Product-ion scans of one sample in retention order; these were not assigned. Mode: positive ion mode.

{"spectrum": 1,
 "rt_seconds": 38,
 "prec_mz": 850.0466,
 "mz": [227.9215, 228.9174, 267.0561, 319.9308, 404.0151, 675.9770, 808.0004, 808.9982, 810.0016, 850.0526],
 "RelativeIntensity": [71, 76, 114, 98, 71, 126, 999, 216, 62, 138]}

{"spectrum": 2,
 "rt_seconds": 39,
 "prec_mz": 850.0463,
 "mz": [175.9880, 228.9096, 291.0757, 299.9274, 543.9561, 635.9682, 675.9813, 808.0034, 808.9989, 850.0562],
 "RelativeIntensity": [57, 65, 63, 73, 53, 50, 103, 999, 132, 161]}

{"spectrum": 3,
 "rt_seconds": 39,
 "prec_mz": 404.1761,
 "mz": [127.0327, 143.0456, 176.0163, 267.0463, 284.0884, 284.1144, 317.1049, 360.1913, 361.1921, 404.1749],
 "RelativeIntensity": [214, 157, 166, 192, 248, 195, 239, 999, 166, 666]}

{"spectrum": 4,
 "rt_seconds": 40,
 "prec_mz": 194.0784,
 "mz": [127.0332, 129.0234, 130.0660, 133.0418, 136.0614, 147.0019, 156.9836, 170.0669, 174.9914, 190.0414],
 "RelativeIntensity": [266, 273, 231, 152, 612, 187, 146, 999, 155, 152]}

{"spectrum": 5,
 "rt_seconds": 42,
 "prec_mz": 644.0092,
 "mz": [217.1189, 239.0028, 284.8737, 326.1316, 370.8379, 384.8771, 497.0546, 499.9238, 563.8863, 644.0082],
 "RelativeIntensity": [131, 159, 120, 124, 152, 162, 120, 124, 131, 999]}

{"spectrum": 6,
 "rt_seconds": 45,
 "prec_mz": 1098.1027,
 "mz": [115.0558, 117.0583, 142.0675, 160.0769, 161.0807, 177.1028, 178.1074, 921.9762, 922.0124],
 "RelativeIntensity": [25, 28, 36, 999, 153, 822, 114, 34, 25]}

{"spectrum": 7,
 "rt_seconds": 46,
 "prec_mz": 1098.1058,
 "mz": [115.0556, 160.0762, 161.0797, 177.1037, 178.1033, 276.1340, 294.1531, 921.9374, 922.0161, 944.0214],
 "RelativeIntensity": [26, 999, 103, 577, 78, 25, 32, 24, 37, 33]}

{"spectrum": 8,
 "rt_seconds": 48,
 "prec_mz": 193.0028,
 "mz": [84.9595, 88.0216, 119.0348, 128.9867, 136.0626, 165.0090, 170.0676, 173.0324, 174.9929, 193.0023],
 "RelativeIntensity": [61, 92, 99, 63, 634, 61, 999, 45, 190, 136]}

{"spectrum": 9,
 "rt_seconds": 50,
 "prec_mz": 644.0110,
 "mz": [227.0380, 240.0135, 251.0675, 265.3242, 292.0537, 333.1124, 365.8613, 366.0058, 402.9908, 644.0098],
 "RelativeIntensity": [80, 88, 96, 85, 99, 110, 145, 99, 140, 999]}

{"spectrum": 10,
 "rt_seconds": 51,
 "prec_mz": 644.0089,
 "mz": [127.0372, 137.0456, 269.0893, 270.9648, 280.9024, 285.9783, 328.0187, 331.8404, 361.1366, 644.0117],
 "RelativeIntensity": [145, 229, 114, 121, 118, 128, 138, 114, 145, 999]}

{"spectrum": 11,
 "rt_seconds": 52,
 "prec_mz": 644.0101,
 "mz": [88.0238, 138.0416, 249.0295, 285.7964, 291.0754, 298.8762, 384.8943, 403.2323, 406.8773, 644.0128],
 "RelativeIntensity": [128, 105, 105, 105, 119, 97, 133, 125, 97, 999]}

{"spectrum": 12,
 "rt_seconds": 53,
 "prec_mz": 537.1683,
 "mz": [137.0468, 153.0624, 246.8120, 252.8886, 262.8363, 269.0842, 281.9664, 374.4265, 383.9929, 439.0304],
 "RelativeIntensity": [999, 80, 93, 78, 105, 164, 80, 86, 103, 73]}

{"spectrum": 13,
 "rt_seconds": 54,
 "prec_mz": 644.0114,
 "mz": [137.0471, 159.0647, 279.0758, 290.8726, 292.9042, 313.8952, 350.4316, 416.8908, 544.8065, 644.0121],
 "RelativeIntensity": [531, 107, 116, 101, 107, 119, 141, 91, 122, 999]}

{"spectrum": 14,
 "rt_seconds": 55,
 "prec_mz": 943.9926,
 "mz": [137.0482, 161.0785, 282.0405, 291.0710, 355.0650, 356.9351, 562.7142, 678.5560, 747.1220, 943.9991],
 "RelativeIntensity": [92, 72, 60, 158, 88, 60, 62, 84, 72, 999]}

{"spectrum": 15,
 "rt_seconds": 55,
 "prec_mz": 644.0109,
 "mz": [137.0504, 159.0257, 211.0150, 276.8783, 329.7621, 362.9075, 413.9707, 545.9566, 622.6400, 644.0083],
 "RelativeIntensity": [183, 158, 146, 154, 191, 162, 146, 171, 175, 999]}

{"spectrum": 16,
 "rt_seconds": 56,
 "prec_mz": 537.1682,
 "mz": [137.0469, 181.0518, 234.8392, 269.0930, 272.9828, 275.9734, 324.8721, 349.8611, 431.0360, 527.5068],
 "RelativeIntensity": [999, 57, 54, 266, 112, 59, 57, 56, 59, 65]}

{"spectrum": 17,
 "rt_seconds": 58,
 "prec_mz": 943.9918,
 "mz": [133.0494, 159.0264, 269.0836, 276.1444, 293.0829, 300.0127, 324.0128, 503.1335, 604.6804, 943.9910],
 "RelativeIntensity": [61, 95, 58, 58, 68, 76, 65, 117, 61, 999]}

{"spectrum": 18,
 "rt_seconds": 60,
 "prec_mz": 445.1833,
 "mz": [137.0482, 160.0764, 161.0771, 174.8861, 177.1050, 178.1053, 193.0024, 239.0203, 269.0896, 315.8993],
 "RelativeIntensity": [999, 336, 80, 60, 105, 90, 93, 58, 208, 58]}

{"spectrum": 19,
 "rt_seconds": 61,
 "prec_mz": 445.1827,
 "mz": [118.9183, 137.0467, 138.0480, 160.0772, 177.1047, 190.9603, 194.9739, 202.9073, 269.0897, 285.0834],
 "RelativeIntensity": [74, 999, 309, 864, 523, 68, 72, 80, 181, 72]}

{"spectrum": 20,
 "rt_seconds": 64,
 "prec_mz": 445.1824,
 "mz": [115.0550, 137.0469, 138.0510, 160.0770, 161.0712, 177.1039, 187.0201, 265.0251, 269.0901, 306.9812],
 "RelativeIntensity": [31, 999, 44, 327, 34, 190, 31, 37, 100, 43]}

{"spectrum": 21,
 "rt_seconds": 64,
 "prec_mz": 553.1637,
 "mz": [103.0419, 137.0475, 138.0520, 153.0378, 211.0219, 269.0870, 272.9715, 285.0848, 311.0337, 393.7908],
 "RelativeIntensity": [33, 999, 131, 39, 37, 133, 47, 55, 39, 39]}

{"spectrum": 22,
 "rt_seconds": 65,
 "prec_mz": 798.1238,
 "mz": [133.0547, 137.0461, 160.0762, 161.0810, 177.1061, 178.1068, 268.0610, 291.0710, 320.0616, 622.0277],
 "RelativeIntensity": [62, 223, 999, 165, 363, 129, 89, 100, 62, 275]}

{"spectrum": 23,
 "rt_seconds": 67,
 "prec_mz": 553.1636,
 "mz": [137.0463, 138.0465, 153.0406, 269.0874, 272.9705, 285.0928, 290.0425, 356.0834, 357.0913, 357.8641],
 "RelativeIntensity": [999, 66, 184, 217, 66, 91, 70, 60, 41, 40]}

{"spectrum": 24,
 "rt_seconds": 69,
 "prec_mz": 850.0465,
 "mz": [137.0462, 236.9637, 291.0716, 319.9380, 523.9539, 543.9523, 807.9175, 808.0041, 808.9929, 850.0473],
 "RelativeIntensity": [82, 87, 153, 77, 56, 89, 109, 999, 188, 118]}

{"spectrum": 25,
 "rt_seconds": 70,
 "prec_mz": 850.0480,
 "mz": [111.9731, 137.0460, 235.0457, 270.9345, 319.9409, 467.1144, 675.9822, 807.9993, 808.9933, 850.0488],
 "RelativeIntensity": [41, 119, 59, 58, 56, 42, 70, 999, 338, 157]}

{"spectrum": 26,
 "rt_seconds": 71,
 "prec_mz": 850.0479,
 "mz": [137.0478, 188.0724, 307.0671, 319.9315, 543.9537, 564.9532, 807.9994, 808.9995, 810.0159, 850.0491],
 "RelativeIntensity": [40, 42, 37, 43, 53, 39, 999, 139, 37, 109]}

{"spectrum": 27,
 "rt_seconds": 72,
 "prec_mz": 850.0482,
 "mz": [175.9925, 227.9275, 307.0685, 411.9429, 523.9641, 635.9714, 808.0013, 809.0064, 810.0027, 850.0461],
 "RelativeIntensity": [41, 59, 58, 43, 59, 39, 999, 134, 47, 259]}

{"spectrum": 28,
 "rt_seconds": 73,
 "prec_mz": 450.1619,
 "mz": [85.0270, 121.0753, 153.0413, 285.0853, 290.9952, 307.0620, 311.0499, 335.0489, 344.9341, 398.9087],
 "RelativeIntensity": [96, 127, 999, 432, 125, 143, 101, 101, 125, 94]}

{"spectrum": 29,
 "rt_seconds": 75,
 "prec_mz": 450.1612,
 "mz": [115.0383, 120.0814, 133.0512, 153.0415, 154.0447, 166.0840, 210.9491, 285.0827, 307.0643, 317.0414],
 "RelativeIntensity": [72, 96, 122, 999, 65, 77, 53, 120, 102, 51]}

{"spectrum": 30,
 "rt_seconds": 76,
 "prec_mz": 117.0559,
 "mz": [88.9332, 93.0700, 98.9889, 99.0469, 100.0757, 106.9424, 117.0588],
 "RelativeIntensity": [406, 406, 406, 287, 297, 406, 999]}

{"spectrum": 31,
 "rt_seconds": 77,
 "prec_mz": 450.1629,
 "mz": [120.0828, 133.0531, 136.0152, 153.0419, 166.0877, 285.0863, 310.9938, 354.9599, 369.9615, 382.0090],
 "RelativeIntensity": [168, 205, 175, 999, 106, 303, 134, 85, 81, 89]}

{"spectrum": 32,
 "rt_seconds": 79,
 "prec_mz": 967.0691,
 "mz": [167.9382, 216.9581, 227.9329, 301.9207, 307.0633, 350.9664, 438.2993, 693.4819, 922.0089, 923.0285],
 "RelativeIntensity": [209, 125, 93, 105, 160, 96, 128, 151, 999, 160]}

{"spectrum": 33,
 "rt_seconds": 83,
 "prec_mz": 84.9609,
 "mz": [84.0454, 84.9609, 85.0328, 85.1563],
 "RelativeIntensity": [120, 999, 133, 33]}

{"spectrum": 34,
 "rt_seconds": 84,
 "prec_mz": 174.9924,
 "mz": [84.9600, 92.0140, 93.0239, 100.9917, 131.0218, 147.0018, 154.9552, 159.9940, 163.0250, 174.9959],
 "RelativeIntensity": [999, 180, 195, 421, 152, 140, 129, 238, 164, 203]}

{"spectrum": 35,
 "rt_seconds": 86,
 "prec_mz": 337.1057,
 "mz": [104.9866, 170.0325, 173.1309, 182.9953, 191.1829, 247.9927, 260.8553, 265.0589, 277.1479, 337.1043],
 "RelativeIntensity": [155, 215, 177, 155, 194, 159, 207, 198, 185, 999]}

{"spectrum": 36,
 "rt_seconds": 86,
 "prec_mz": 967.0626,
 "mz": [94.0266, 153.0385, 167.9422, 215.9200, 229.9239, 566.9673, 599.5054, 784.8895, 922.0083, 923.0268],
 "RelativeIntensity": [87, 124, 181, 72, 146, 91, 98, 102, 999, 85]}

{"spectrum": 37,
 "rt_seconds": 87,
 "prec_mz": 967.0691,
 "mz": [176.0331, 203.0531, 397.7525, 484.9646, 602.7741, 643.3785, 671.3821, 700.6228, 789.9333, 922.0167],
 "RelativeIntensity": [211, 151, 143, 147, 147, 187, 167, 155, 155, 999]}

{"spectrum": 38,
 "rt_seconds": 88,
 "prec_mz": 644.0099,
 "mz": [80.9493, 125.0512, 182.9243, 301.8961, 322.0453, 324.8499, 344.9191, 469.3224, 521.3799, 644.0151],
 "RelativeIntensity": [139, 109, 115, 133, 112, 103, 130, 124, 115, 999]}

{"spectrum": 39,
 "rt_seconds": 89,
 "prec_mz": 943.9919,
 "mz": [176.0242, 267.1230, 307.0663, 374.7605, 547.9016, 685.7433, 706.5244, 721.3858, 753.5297, 943.9899],
 "RelativeIntensity": [27, 32, 104, 39, 29, 42, 40, 29, 40, 999]}

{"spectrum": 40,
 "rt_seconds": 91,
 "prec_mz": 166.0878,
 "mz": [84.9604, 105.9376, 116.9937, 118.9483, 120.0829, 130.9639, 146.9358, 148.0393, 149.0599, 166.0872],
 "RelativeIntensity": [241, 68, 83, 168, 999, 62, 64, 68, 107, 509]}

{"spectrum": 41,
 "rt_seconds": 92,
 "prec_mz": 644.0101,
 "mz": [115.0400, 153.0418, 266.9531, 290.8823, 336.8087, 362.9286, 538.1071, 587.8598, 609.0346, 644.0071],
 "RelativeIntensity": [116, 116, 177, 127, 188, 130, 123, 119, 112, 999]}

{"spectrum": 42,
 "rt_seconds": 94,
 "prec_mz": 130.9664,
 "mz": [84.9600, 88.9493, 95.0493, 101.0234, 102.9723, 113.9653, 116.0249, 120.9700],
 "RelativeIntensity": [999, 38, 21, 44, 202, 62, 34, 40]}

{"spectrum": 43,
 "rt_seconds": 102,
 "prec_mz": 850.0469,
 "mz": [111.9783, 153.0400, 225.9342, 233.9831, 236.9555, 245.9382, 675.9927, 808.0034, 809.0072, 850.0543],
 "RelativeIntensity": [107, 137, 64, 71, 83, 142, 76, 999, 213, 223]}

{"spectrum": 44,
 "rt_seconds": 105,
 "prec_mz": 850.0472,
 "mz": [153.0407, 175.9882, 228.9091, 247.9357, 285.0861, 516.9939, 675.9713, 808.0006, 808.9974, 850.0426],
 "RelativeIntensity": [58, 103, 66, 61, 72, 50, 57, 999, 305, 153]}

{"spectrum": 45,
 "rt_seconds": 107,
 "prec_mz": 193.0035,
 "mz": [84.9612, 100.9932, 128.9870, 130.9685, 132.0132, 153.9598, 165.0059, 174.9922, 183.0187, 193.0018],
 "RelativeIntensity": [739, 434, 438, 272, 378, 276, 659, 574, 366, 999]}

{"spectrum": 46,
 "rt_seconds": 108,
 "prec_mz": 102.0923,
 "mz": [84.9605, 85.0749, 93.0417, 102.0930],
 "RelativeIntensity": [277, 41, 77, 999]}

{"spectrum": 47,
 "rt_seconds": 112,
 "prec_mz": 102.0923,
 "mz": [84.9607, 88.0251, 97.0324, 102.0926],
 "RelativeIntensity": [425, 98, 125, 999]}

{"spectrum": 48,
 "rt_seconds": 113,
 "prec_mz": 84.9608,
 "mz": [84.9608],
 "RelativeIntensity": [999]}

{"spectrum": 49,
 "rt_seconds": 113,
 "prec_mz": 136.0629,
 "mz": [78.9997, 84.9639, 90.9488, 112.0294, 117.9353, 119.0353, 136.0630],
 "RelativeIntensity": [109, 140, 105, 124, 81, 202, 999]}

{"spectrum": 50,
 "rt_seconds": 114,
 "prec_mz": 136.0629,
 "mz": [94.9929, 106.9926, 116.9531, 116.9858, 117.9374, 117.9643, 118.9437, 125.9607, 129.9809, 136.0628],
 "RelativeIntensity": [103, 100, 124, 84, 79, 76, 167, 93, 93, 999]}

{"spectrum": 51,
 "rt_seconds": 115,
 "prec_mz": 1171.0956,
 "mz": [136.0626, 137.0662, 161.0679, 250.0574, 250.0939, 251.0971, 252.0962],
 "RelativeIntensity": [526, 54, 25, 24, 999, 154, 27]}

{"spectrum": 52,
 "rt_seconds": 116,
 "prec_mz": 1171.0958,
 "mz": [136.0637, 137.0611, 250.0950, 251.0975, 922.0121],
 "RelativeIntensity": [303, 27, 999, 105, 25]}

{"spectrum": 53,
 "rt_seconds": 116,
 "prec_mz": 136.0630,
 "mz": [93.0689, 96.9894, 100.9313, 107.0847, 117.9431, 119.0366, 125.9605, 136.0622],
 "RelativeIntensity": [25, 59, 56, 56, 59, 216, 76, 999]}

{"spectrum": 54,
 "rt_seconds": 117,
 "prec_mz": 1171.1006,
 "mz": [136.0621, 232.0837, 250.0943, 251.1000, 922.0135],
 "RelativeIntensity": [271, 22, 999, 123, 24]}

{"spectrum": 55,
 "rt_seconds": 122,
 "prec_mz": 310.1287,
 "mz": [84.0463, 132.0515, 136.0635, 139.1586, 168.0643, 222.0400, 241.9615, 250.0932, 255.0368, 283.0406],
 "RelativeIntensity": [104, 122, 999, 140, 112, 112, 117, 502, 109, 119]}

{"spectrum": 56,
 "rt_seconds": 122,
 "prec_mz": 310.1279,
 "mz": [84.0430, 119.0354, 119.0520, 130.0692, 136.0643, 179.0265, 237.0322, 250.0907, 251.1048, 255.9220],
 "RelativeIntensity": [123, 163, 118, 121, 999, 102, 111, 502, 227, 114]}

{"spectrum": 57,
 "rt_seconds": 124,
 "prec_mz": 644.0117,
 "mz": [220.9190, 243.8214, 321.9947, 345.8438, 350.9247, 466.9183, 499.4445, 500.8997, 573.0407, 644.0079],
 "RelativeIntensity": [98, 90, 93, 116, 118, 116, 95, 118, 108, 999]}

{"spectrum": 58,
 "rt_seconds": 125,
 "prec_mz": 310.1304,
 "mz": [105.0339, 136.0638, 137.0625, 165.0217, 177.0329, 210.8931, 244.8280, 250.0959, 251.0931, 281.0332],
 "RelativeIntensity": [66, 999, 116, 66, 191, 70, 61, 490, 73, 71]}

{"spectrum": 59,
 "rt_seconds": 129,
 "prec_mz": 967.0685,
 "mz": [338.8206, 433.9477, 577.0554, 635.4113, 643.7582, 645.8219, 647.2617, 774.8781, 922.0112, 923.0113],
 "RelativeIntensity": [91, 110, 119, 96, 93, 91, 108, 108, 999, 300]}

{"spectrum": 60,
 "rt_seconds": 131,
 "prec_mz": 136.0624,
 "mz": [78.9971, 100.9299, 106.9960, 110.9781, 117.0553, 117.9348, 118.9219, 118.9429, 119.0351, 136.0619],
 "RelativeIntensity": [69, 74, 196, 45, 91, 78, 67, 156, 78, 999]}

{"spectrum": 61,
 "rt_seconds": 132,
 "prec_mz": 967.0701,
 "mz": [321.9369, 366.4530, 444.6955, 476.6898, 498.8907, 564.7860, 566.9718, 789.9930, 922.0044, 923.0197],
 "RelativeIntensity": [84, 118, 97, 150, 100, 82, 87, 160, 999, 137]}

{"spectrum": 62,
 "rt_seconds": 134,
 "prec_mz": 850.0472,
 "mz": [227.9243, 229.9701, 299.9221, 319.9261, 327.9822, 424.7318, 675.9798, 808.0000, 809.0104, 850.0484],
 "RelativeIntensity": [47, 35, 65, 57, 36, 35, 116, 999, 107, 177]}

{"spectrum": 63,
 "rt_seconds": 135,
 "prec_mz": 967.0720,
 "mz": [555.1217, 677.9708, 697.0502, 712.9298, 749.3649, 787.9913, 793.2626, 808.4716, 922.0096, 923.0191],
 "RelativeIntensity": [148, 243, 156, 193, 156, 136, 136, 144, 999, 156]}

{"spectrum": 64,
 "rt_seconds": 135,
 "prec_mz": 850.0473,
 "mz": [244.9269, 431.9517, 543.9551, 583.9753, 675.9822, 694.0046, 808.0029, 808.9984, 810.0243, 850.0457],
 "RelativeIntensity": [60, 78, 70, 78, 96, 51, 999, 290, 57, 209]}

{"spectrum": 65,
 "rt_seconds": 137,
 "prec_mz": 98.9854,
 "mz": [80.9738, 80.9913, 96.9947, 98.9852],
 "RelativeIntensity": [155, 53, 73, 999]}

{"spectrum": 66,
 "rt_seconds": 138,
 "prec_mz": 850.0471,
 "mz": [175.9895, 251.9239, 339.9423, 359.9456, 655.9705, 675.9885, 808.0021, 809.0059, 810.0234, 850.0518],
 "RelativeIntensity": [62, 44, 57, 41, 50, 70, 999, 308, 46, 271]}

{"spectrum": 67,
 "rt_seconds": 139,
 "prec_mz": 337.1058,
 "mz": [136.9324, 138.9684, 143.9738, 225.0042, 264.9528, 272.9528, 284.8990, 294.8430, 306.8210, 337.1067],
 "RelativeIntensity": [146, 137, 183, 150, 191, 183, 154, 137, 162, 999]}

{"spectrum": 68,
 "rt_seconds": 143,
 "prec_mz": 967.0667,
 "mz": [229.9248, 252.8273, 506.2567, 508.8068, 553.6752, 788.3075, 872.0018, 922.0073, 923.0157, 950.9836],
 "RelativeIntensity": [111, 74, 72, 83, 87, 83, 72, 999, 213, 91]}

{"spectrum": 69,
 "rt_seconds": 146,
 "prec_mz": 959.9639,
 "mz": [191.9630, 418.9235, 588.3450, 621.7734, 691.2535, 699.8916, 726.4467, 783.7254, 922.0087, 957.9847],
 "RelativeIntensity": [112, 116, 116, 147, 143, 166, 174, 143, 270, 999]}

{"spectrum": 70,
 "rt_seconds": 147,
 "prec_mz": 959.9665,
 "mz": [137.0488, 373.9189, 488.9781, 496.8390, 629.7901, 764.4354, 829.7466, 922.0009, 957.9937, 959.9600],
 "RelativeIntensity": [184, 193, 259, 174, 189, 203, 165, 297, 999, 193]}

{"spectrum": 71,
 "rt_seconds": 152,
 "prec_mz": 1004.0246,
 "mz": [84.9637, 86.1000, 420.8075, 613.1484, 747.8106, 850.6945, 943.9982, 944.9316, 944.9994, 963.6020],
 "RelativeIntensity": [108, 121, 105, 111, 118, 111, 999, 111, 426, 105]}

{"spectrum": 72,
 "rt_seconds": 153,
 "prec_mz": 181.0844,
 "mz": [88.9536, 97.9701, 125.0587, 125.9644, 131.9840, 141.9589, 144.9815, 150.0529, 159.9687, 181.0860],
 "RelativeIntensity": [128, 352, 109, 109, 157, 503, 109, 112, 693, 999]}

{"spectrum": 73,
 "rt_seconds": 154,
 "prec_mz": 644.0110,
 "mz": [308.8870, 329.3409, 369.8552, 408.8291, 443.9850, 528.9312, 538.0332, 545.8786, 550.4554, 644.0128],
 "RelativeIntensity": [96, 177, 112, 93, 116, 100, 138, 77, 77, 999]}

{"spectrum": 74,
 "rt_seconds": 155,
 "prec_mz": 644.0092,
 "mz": [276.0751, 301.7898, 346.0416, 384.0427, 429.4720, 459.8273, 479.6677, 492.5105, 605.8832, 644.0093],
 "RelativeIntensity": [148, 148, 256, 118, 172, 143, 143, 148, 172, 999]}

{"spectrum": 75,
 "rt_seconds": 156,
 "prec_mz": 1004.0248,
 "mz": [260.9665, 462.4522, 576.3696, 748.8596, 760.4178, 768.9564, 800.2047, 808.7689, 943.9864, 944.9761],
 "RelativeIntensity": [102, 102, 77, 81, 129, 104, 98, 115, 999, 165]}

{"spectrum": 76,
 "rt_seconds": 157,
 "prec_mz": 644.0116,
 "mz": [120.9711, 215.8430, 363.0709, 384.3543, 411.9780, 449.0418, 456.9419, 459.0045, 561.1526, 644.0132],
 "RelativeIntensity": [153, 126, 109, 214, 102, 119, 136, 102, 109, 999]}

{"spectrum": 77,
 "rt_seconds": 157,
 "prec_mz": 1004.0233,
 "mz": [220.1252, 337.9962, 494.7035, 547.7124, 677.9645, 749.7593, 803.2131, 922.0168, 943.9976, 944.9952],
 "RelativeIntensity": [110, 110, 94, 110, 91, 84, 78, 116, 999, 166]}

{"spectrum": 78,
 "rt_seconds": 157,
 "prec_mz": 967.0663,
 "mz": [167.9400, 247.9363, 299.9284, 412.7448, 565.9720, 581.0430, 695.9910, 922.0034, 923.0156, 923.0464],
 "RelativeIntensity": [94, 227, 87, 84, 87, 91, 98, 999, 117, 122]}

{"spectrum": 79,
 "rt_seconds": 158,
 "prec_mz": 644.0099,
 "mz": [101.0586, 156.9829, 273.9057, 374.8555, 396.9216, 435.9276, 443.8856, 446.8141, 468.7871, 644.0092],
 "RelativeIntensity": [70, 72, 82, 68, 88, 76, 74, 111, 72, 999]}

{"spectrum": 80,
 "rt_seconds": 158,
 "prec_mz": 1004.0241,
 "mz": [83.0231, 510.8894, 644.5092, 680.7413, 824.7234, 922.0212, 943.9861, 944.0591, 944.9976, 945.9913],
 "RelativeIntensity": [98, 95, 98, 114, 114, 130, 999, 117, 246, 127]}

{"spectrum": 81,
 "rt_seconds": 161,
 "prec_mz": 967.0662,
 "mz": [227.9291, 229.9329, 238.8728, 478.0002, 677.9775, 690.8516, 734.6778, 793.5901, 922.0145, 923.0097],
 "RelativeIntensity": [83, 118, 89, 89, 156, 83, 86, 97, 999, 110]}

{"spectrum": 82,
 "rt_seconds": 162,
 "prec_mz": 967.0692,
 "mz": [246.9384, 331.9785, 339.9447, 346.0337, 414.9406, 564.4753, 579.7020, 922.0116, 922.9929, 923.0388],
 "RelativeIntensity": [132, 173, 139, 119, 156, 115, 125, 999, 166, 224]}

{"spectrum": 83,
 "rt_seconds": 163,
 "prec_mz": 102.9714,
 "mz": [79.0174, 84.9604, 88.0230, 97.0309, 100.0373, 102.9717],
 "RelativeIntensity": [53, 999, 844, 357, 251, 430]}

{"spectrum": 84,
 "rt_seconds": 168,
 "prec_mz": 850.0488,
 "mz": [232.9212, 245.9373, 248.9167, 456.7777, 471.9661, 494.9217, 675.9717, 808.0005, 809.0112, 850.0450],
 "RelativeIntensity": [52, 83, 45, 49, 44, 39, 105, 999, 78, 139]}

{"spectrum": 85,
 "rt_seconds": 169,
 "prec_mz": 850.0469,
 "mz": [164.9577, 188.0715, 212.9145, 227.9209, 245.9407, 391.9372, 411.9333, 695.9833, 808.0025, 808.9999],
 "RelativeIntensity": [89, 71, 77, 74, 131, 78, 77, 75, 999, 255]}

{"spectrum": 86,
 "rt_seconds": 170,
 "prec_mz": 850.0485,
 "mz": [175.9918, 205.0991, 247.9308, 250.9137, 399.9644, 410.8499, 675.9795, 807.9980, 808.9979, 850.0519],
 "RelativeIntensity": [66, 71, 53, 55, 61, 57, 68, 999, 136, 173]}

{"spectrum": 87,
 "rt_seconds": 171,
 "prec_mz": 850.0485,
 "mz": [205.0961, 299.9273, 359.9423, 543.9624, 563.9718, 672.4985, 675.9673, 808.0012, 808.9909, 850.0382],
 "RelativeIntensity": [80, 90, 108, 127, 68, 68, 74, 999, 271, 219]}

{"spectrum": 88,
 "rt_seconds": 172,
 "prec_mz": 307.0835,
 "mz": [84.0452, 130.0521, 177.0295, 179.0471, 189.0145, 224.0599, 231.0496, 235.0183, 235.0634, 236.0265],
 "RelativeIntensity": [356, 999, 200, 522, 159, 166, 563, 377, 166, 176]}

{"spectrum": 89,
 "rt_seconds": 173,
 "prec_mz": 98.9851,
 "mz": [87.0064, 96.0077, 98.9856],
 "RelativeIntensity": [144, 38, 999]}

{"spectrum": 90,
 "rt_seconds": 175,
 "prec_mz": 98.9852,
 "mz": [87.0054, 96.0106, 98.9847],
 "RelativeIntensity": [150, 116, 999]}

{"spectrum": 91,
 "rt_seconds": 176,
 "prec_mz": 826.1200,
 "mz": [146.0590, 188.0720, 205.0994, 206.1024, 227.0822, 393.9648, 540.0115, 558.0164, 622.0297, 623.0308],
 "RelativeIntensity": [65, 351, 200, 59, 62, 45, 53, 98, 999, 161]}

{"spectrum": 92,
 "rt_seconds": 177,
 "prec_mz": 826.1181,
 "mz": [125.9905, 188.0705, 189.0761, 205.0981, 289.9421, 351.9611, 413.9789, 540.0025, 622.0292, 623.0198],
 "RelativeIntensity": [44, 303, 130, 323, 40, 38, 62, 60, 999, 215]}

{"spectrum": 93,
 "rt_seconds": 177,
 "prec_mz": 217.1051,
 "mz": [84.9600, 85.0307, 100.9900, 159.0638, 160.0742, 172.0387, 183.0196, 193.0015, 211.0114, 217.1034],
 "RelativeIntensity": [76, 202, 88, 49, 97, 42, 74, 180, 71, 999]}

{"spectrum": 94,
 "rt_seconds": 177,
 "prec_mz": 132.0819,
 "mz": [77.0079, 84.9616, 86.0981, 90.9054, 104.0101, 109.0191, 113.9655, 117.0587, 118.9842, 132.0820],
 "RelativeIntensity": [76, 106, 178, 52, 74, 65, 54, 106, 99, 999]}

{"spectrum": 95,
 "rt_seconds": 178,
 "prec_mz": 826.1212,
 "mz": [146.0589, 188.0705, 205.0981, 225.8738, 413.3196, 475.9823, 539.9964, 622.0296, 623.0333, 624.0258],
 "RelativeIntensity": [84, 198, 356, 71, 79, 76, 169, 999, 121, 108]}

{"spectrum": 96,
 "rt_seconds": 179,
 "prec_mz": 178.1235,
 "mz": [80.9934, 84.9611, 91.0529, 136.9311, 137.9215, 150.0162, 158.9628, 159.0285, 172.9456, 178.1221],
 "RelativeIntensity": [103, 221, 90, 253, 98, 221, 90, 95, 146, 999]}

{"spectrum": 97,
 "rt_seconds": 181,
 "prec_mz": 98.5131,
 "mz": [80.9735, 80.9938, 87.0041, 96.0090],
 "RelativeIntensity": [757, 467, 999, 886]}

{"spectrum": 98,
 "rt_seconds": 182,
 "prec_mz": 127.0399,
 "mz": [80.9949, 84.9611, 85.9639, 88.0242, 100.9925, 102.9710, 110.9769, 115.0039, 115.0294, 127.0363],
 "RelativeIntensity": [80, 999, 68, 179, 76, 159, 237, 80, 87, 138]}

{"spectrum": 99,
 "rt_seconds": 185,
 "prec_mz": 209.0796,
 "mz": [137.9632, 143.9975, 146.9970, 150.0615, 151.0747, 176.0548, 181.0450, 184.9723, 190.0500, 209.0802],
 "RelativeIntensity": [172, 413, 172, 159, 172, 177, 155, 164, 164, 999]}

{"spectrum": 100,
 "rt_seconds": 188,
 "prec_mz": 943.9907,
 "mz": [181.0855, 374.9526, 379.8142, 434.1866, 485.4211, 563.5348, 592.3440, 620.9357, 635.4766, 943.9832],
 "RelativeIntensity": [166, 171, 162, 211, 166, 154, 154, 154, 203, 999]}

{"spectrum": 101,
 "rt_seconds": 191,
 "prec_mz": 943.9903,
 "mz": [300.0379, 350.9931, 433.0707, 474.8770, 588.9672, 634.9341, 668.2798, 694.5953, 752.1366, 943.9915],
 "RelativeIntensity": [171, 138, 128, 164, 135, 148, 164, 138, 148, 999]}

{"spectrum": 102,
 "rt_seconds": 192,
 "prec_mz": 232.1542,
 "mz": [85.0050, 85.0292, 108.0799, 112.9937, 123.0827, 154.9477, 162.1050, 173.0803, 174.0913, 232.1526],
 "RelativeIntensity": [96, 465, 86, 84, 104, 86, 84, 182, 86, 999]}

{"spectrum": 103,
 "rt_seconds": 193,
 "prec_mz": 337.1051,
 "mz": [157.0213, 170.0839, 179.0150, 181.0954, 197.0757, 281.9954, 301.9747, 320.9507, 332.2182, 337.1053],
 "RelativeIntensity": [194, 128, 128, 168, 154, 157, 176, 150, 165, 999]}

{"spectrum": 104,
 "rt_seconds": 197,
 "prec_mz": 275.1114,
 "mz": [86.0962, 122.0737, 153.0891, 165.9018, 171.0830, 186.8863, 197.0204, 237.0320, 246.0403, 275.1128],
 "RelativeIntensity": [159, 109, 122, 116, 169, 139, 146, 136, 172, 999]}

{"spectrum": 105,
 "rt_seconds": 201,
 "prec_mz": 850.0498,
 "mz": [172.9462, 177.9848, 339.9447, 583.9766, 676.0107, 739.3837, 807.8727, 807.9998, 809.0044, 850.0503],
 "RelativeIntensity": [47, 69, 53, 51, 54, 44, 52, 999, 219, 221]}

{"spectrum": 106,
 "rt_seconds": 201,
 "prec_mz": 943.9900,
 "mz": [224.0272, 392.4305, 428.9624, 544.9052, 605.5107, 606.7719, 682.7203, 688.5771, 762.6617, 943.9946],
 "RelativeIntensity": [182, 178, 173, 155, 191, 173, 173, 209, 186, 999]}

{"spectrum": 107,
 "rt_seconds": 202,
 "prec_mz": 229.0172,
 "mz": [128.9851, 131.0483, 145.9298, 149.0606, 150.0659, 163.9407, 186.9579, 187.0326, 188.8820, 229.0192],
 "RelativeIntensity": [93, 178, 142, 999, 214, 107, 140, 121, 107, 553]}

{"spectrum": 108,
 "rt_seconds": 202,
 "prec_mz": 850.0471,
 "mz": [227.9293, 299.9251, 327.8314, 327.9797, 348.9669, 543.9652, 675.9821, 808.0023, 809.0037, 850.0518],
 "RelativeIntensity": [62, 58, 43, 43, 46, 44, 92, 999, 217, 216]}

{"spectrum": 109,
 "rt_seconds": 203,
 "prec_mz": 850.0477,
 "mz": [129.9053, 247.9344, 248.9220, 514.6755, 563.9810, 675.9813, 694.0002, 808.0014, 809.0021, 850.0426],
 "RelativeIntensity": [58, 111, 57, 57, 67, 117, 64, 999, 325, 155]}

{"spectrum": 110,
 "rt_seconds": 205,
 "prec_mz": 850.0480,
 "mz": [175.9898, 225.9273, 299.9243, 543.9675, 655.9908, 675.9833, 695.9785, 807.9968, 808.9990, 850.0393],
 "RelativeIntensity": [100, 85, 58, 66, 62, 80, 91, 999, 212, 209]}

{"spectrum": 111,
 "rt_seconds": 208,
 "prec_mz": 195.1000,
 "mz": [136.9315, 144.9705, 146.9960, 149.9919, 153.0921, 157.0101, 165.9000, 167.0512, 190.9526, 195.0977],
 "RelativeIntensity": [171, 114, 157, 144, 125, 146, 114, 114, 108, 999]}

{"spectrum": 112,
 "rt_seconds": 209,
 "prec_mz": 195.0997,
 "mz": [109.9600, 133.0867, 135.0429, 136.9270, 154.9412, 159.0548, 171.9657, 176.0317, 179.1080, 195.0978],
 "RelativeIntensity": [137, 105, 178, 84, 172, 133, 96, 76, 94, 999]}

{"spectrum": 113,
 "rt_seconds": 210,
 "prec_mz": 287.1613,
 "mz": [112.0885, 120.0832, 155.0812, 166.0873, 167.1156, 195.1106, 237.1420, 243.0397, 254.1608, 255.1626],
 "RelativeIntensity": [152, 614, 146, 446, 148, 405, 253, 134, 999, 164]}

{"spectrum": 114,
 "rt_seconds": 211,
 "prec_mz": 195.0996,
 "mz": [76.0395, 81.0688, 91.0543, 98.9816, 117.0008, 167.0790, 170.9701, 171.9574, 177.0920, 195.0997],
 "RelativeIntensity": [89, 73, 93, 85, 75, 79, 75, 81, 105, 999]}

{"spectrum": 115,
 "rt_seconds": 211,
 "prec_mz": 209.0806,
 "mz": [117.0918, 125.9883, 145.0801, 149.0603, 162.0059, 163.0868, 174.0117, 180.0536, 191.0215, 209.0843],
 "RelativeIntensity": [135, 154, 145, 135, 145, 344, 132, 148, 138, 999]}

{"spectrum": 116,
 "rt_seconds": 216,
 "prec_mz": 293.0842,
 "mz": [121.1017, 130.0542, 205.9540, 219.0312, 240.0365, 252.9738, 267.0006, 271.0700, 276.0303, 293.0875],
 "RelativeIntensity": [229, 202, 211, 242, 331, 193, 220, 215, 193, 999]}

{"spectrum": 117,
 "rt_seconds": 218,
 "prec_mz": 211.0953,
 "mz": [84.9633, 123.0438, 125.9886, 146.9953, 150.0591, 153.0217, 157.0131, 183.1096, 191.0717, 211.0971],
 "RelativeIntensity": [205, 269, 146, 216, 129, 161, 140, 129, 137, 999]}

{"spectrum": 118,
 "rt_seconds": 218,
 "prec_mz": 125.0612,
 "mz": [84.9603, 91.0574, 93.0328, 98.9822, 109.0371, 110.0405, 110.9764, 111.0448, 115.0297, 125.0619],
 "RelativeIntensity": [548, 124, 180, 55, 138, 318, 239, 101, 143, 999]}

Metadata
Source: Mus musculus
MS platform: maXis 4G
Study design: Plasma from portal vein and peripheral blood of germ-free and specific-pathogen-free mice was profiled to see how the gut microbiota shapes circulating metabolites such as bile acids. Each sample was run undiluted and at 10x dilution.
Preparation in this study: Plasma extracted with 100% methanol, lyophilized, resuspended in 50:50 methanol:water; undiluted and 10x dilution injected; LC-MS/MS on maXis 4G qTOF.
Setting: specific-pathogen-free
Material: portal vein blood plasma
Extract: methanol
Dose: undiluted
Data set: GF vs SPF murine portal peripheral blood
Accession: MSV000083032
